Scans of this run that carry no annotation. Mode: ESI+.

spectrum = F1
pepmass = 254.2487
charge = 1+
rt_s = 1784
137.1178;18,139.1785;10,154.1544;9,155.1157;14,166.2097;9
168.1481;25,179.1432;16,180.1927;10,194.1867;35,196.1427;32
218.1614;11,219.1779;9,236.2093;100,237.2410;33
$$$$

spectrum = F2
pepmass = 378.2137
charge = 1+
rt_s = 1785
109.1360;5,137.1503;6,154.9513;5,238.1941;5,248.2673;5
289.8575;6,318.1691;23,320.2318;8,332.4038;6,336.3667;6
342.3547;7,359.6947;16,360.3235;100,361.3406;23
$$$$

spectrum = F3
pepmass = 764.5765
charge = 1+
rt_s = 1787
102.1280;100,123.0817;4
$$$$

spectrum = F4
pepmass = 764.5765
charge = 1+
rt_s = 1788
634.4663;14,651.4095;6,665.5419;6,679.5587;6,704.6876;8
710.7139;9,711.5624;8,727.7161;11,728.8439;10,729.6566;14
732.6279;7,745.8785;55,746.6905;100,747.6894;22
$$$$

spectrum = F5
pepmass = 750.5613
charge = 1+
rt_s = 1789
655.9365;6,662.9056;7,663.6502;10,672.6201;6,675.4951;7
687.6738;7,690.6454;19,691.8284;9,692.6113;5,714.4722;20
715.5623;14,731.6413;44,732.6028;100,733.6095;26
$$$$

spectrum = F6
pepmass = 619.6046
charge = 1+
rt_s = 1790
163.1896;4,261.2798;4,335.3334;5,345.2881;13,363.3339;28
373.4232;5,391.3581;12,531.4713;4,559.6327;10,561.3564;5
573.6603;6,583.5112;15,601.4380;100,602.4836;17
$$$$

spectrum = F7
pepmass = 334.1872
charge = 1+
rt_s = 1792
97.0211;11,101.0963;13,109.0796;8,113.0938;8,169.0621;6
171.0681;9,180.1876;5,234.2073;6,274.1091;19,276.2611;6
298.2526;8,306.2607;11,316.2021;100,317.2029;32
$$$$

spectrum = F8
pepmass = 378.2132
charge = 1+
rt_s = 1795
99.1059;4,113.1209;4,115.1338;6,123.1520;7,164.1971;5
316.2662;5,318.3534;15,320.2596;8,332.2919;6,334.3450;5
342.3008;10,359.3101;8,360.2809;100,361.3244;27
$$$$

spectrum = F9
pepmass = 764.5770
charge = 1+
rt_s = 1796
102.1280;100,123.0814;5
$$$$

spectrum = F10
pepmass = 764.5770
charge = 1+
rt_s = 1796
628.1402;5,634.3663;6,659.8040;7,703.5789;10,704.5709;20
706.5355;18,711.6776;10,727.7448;6,728.6566;23,729.7178;27
730.5378;7,745.7406;48,746.7288;100,747.6884;30
$$$$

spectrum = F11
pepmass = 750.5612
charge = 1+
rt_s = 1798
518.4073;6,662.8337;8,663.7133;9,674.5131;8,687.9431;6
689.4434;8,690.6149;21,692.5387;10,713.8824;9,714.5781;24
715.5853;12,731.6320;50,732.6531;100,733.6181;26
$$$$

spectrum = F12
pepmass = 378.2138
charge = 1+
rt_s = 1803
110.9149;5,123.0361;8,141.1332;5,318.2863;15,320.1996;6
332.1257;11,334.3761;5,336.2857;5,342.1736;5,343.2249;6
359.3493;6,360.2570;100,361.2282;20
$$$$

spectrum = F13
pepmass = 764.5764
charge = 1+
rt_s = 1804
102.1280;100
$$$$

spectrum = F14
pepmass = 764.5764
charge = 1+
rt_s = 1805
608.4468;8,617.8199;5,687.4910;5,700.8320;6,701.8141;6
702.4968;7,703.7584;6,704.7064;20,713.4293;5,728.7804;19
729.7789;11,746.0011;32,746.6624;100,747.6452;32
$$$$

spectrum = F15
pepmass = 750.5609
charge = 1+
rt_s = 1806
661.4582;7,662.8347;11,688.7465;6,689.6243;9,690.4833;12
691.9435;7,692.6445;7,696.6804;7,713.9210;6,714.6760;22
715.5872;12,731.6445;41,732.6581;100,733.6119;31
$$$$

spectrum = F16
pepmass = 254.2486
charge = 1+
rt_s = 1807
100.0890;70,137.0556;17,155.1646;13,168.1542;28,176.2205;14
179.1382;27,182.0937;39,194.1181;30,196.2054;45,212.1519;11
218.2104;13,219.2541;11,236.1088;100,237.1688;29
$$$$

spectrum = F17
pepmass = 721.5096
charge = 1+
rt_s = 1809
591.1993;7,643.7598;7,647.5027;7,658.6909;8,660.8796;19
661.5567;72,665.5178;11,675.6759;9,684.6729;8,685.6635;19
686.6832;11,702.7221;63,703.6337;100,704.7023;19
$$$$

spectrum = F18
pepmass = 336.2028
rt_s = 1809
97.0490;5,123.0829;9,164.1847;11,189.1400;4,204.1351;5
222.1523;7,237.2135;6,276.2547;14,278.1611;7,290.2524;10
300.2469;8,301.1241;8,318.1869;100,319.2091;34
$$$$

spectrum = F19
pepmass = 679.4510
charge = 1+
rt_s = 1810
567.2634;10,605.4542;8,607.3133;5,623.3270;46,661.4079;100
662.4761;21
$$$$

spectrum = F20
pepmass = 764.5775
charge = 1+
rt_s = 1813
462.3185;5,601.5803;6,663.7293;6,686.6813;5,701.5655;6
702.6639;4,703.6834;6,704.6096;12,728.5191;13,729.6140;11
730.7659;4,745.6802;26,746.6435;100,747.6600;20
$$$$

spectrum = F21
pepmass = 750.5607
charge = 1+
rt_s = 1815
364.2613;6,506.4548;5,632.6110;6,663.4084;17,689.6216;12
690.5743;16,691.5901;6,692.6220;9,696.7090;7,714.6893;18
715.6549;14,731.5683;48,732.6093;100,733.6980;23
$$$$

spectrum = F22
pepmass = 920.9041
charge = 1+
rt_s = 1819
563.2914;6,621.7263;5,647.6130;7,785.8893;4,820.8160;4
846.8421;4,860.1327;4,860.7833;8,884.7057;7,885.8112;11
902.6851;100,903.8052;33
$$$$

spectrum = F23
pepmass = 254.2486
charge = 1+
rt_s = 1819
100.1177;46,137.1363;20,150.0849;10,155.1621;13,168.1631;18
179.0930;14,182.0619;16,194.1836;26,196.1094;24,197.1292;9
208.2015;12,219.2421;7,236.1213;100,237.1917;30
$$$$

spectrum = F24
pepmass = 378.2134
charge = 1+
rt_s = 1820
109.0984;8,123.1481;8,141.0904;6,152.1197;6,248.0266;9
318.2500;18,320.3727;8,332.3019;10,336.4037;9,342.3660;10
343.3687;8,350.3844;11,360.2682;100,361.2262;16
$$$$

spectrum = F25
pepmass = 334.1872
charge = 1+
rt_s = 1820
101.0375;15,109.1243;12,113.0769;18,115.1458;11,122.8690;13
149.0579;14,169.0453;10,194.2354;11,234.0998;11,274.1134;29
299.1964;11,315.2455;11,316.2203;100,317.0875;33
$$$$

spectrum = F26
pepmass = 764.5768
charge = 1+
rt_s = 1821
95.0856;4,102.1280;100,123.1171;5
$$$$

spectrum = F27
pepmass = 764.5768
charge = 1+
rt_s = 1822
563.4067;6,669.5493;6,670.5255;6,686.6400;6,690.5952;9
701.7906;7,704.7313;19,718.6480;10,728.1577;8,728.7911;21
729.8047;15,745.6744;38,746.6024;100,747.5652;21
$$$$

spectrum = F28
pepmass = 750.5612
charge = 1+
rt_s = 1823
364.3569;7,662.8306;10,663.5590;11,672.7050;12,687.7989;10
689.0695;11,689.8284;12,690.5818;15,713.9036;12,714.7154;15
715.7144;10,731.7565;60,732.6107;100,733.6180;40
$$$$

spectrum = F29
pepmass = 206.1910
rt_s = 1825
107.0876;10,107.9514;11,110.1501;11,124.0135;9,138.0458;9
148.1085;32,150.1644;33,163.0886;13,164.1272;64,177.1909;12
178.0826;30,188.1970;100,189.0306;60,191.1788;10
$$$$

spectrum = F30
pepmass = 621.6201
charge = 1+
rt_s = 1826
309.1894;5,365.3206;5,533.4200;14,543.4507;4,547.4767;5
557.5291;5,561.4568;22,563.5030;6,565.4774;5,575.5636;8
577.4978;6,585.5637;18,603.4946;100,604.6401;16
$$$$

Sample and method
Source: Homo sapiens
Instrument: LTQ Orbitrap Velos
Preparation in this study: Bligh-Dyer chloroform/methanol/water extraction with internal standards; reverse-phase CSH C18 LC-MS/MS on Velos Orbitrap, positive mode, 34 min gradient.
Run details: treatment: SARS-CoV-2 infection (USA-WA1/2020); time: 24 h; strain: HEK293T-ACE2; material: cells
Dataset: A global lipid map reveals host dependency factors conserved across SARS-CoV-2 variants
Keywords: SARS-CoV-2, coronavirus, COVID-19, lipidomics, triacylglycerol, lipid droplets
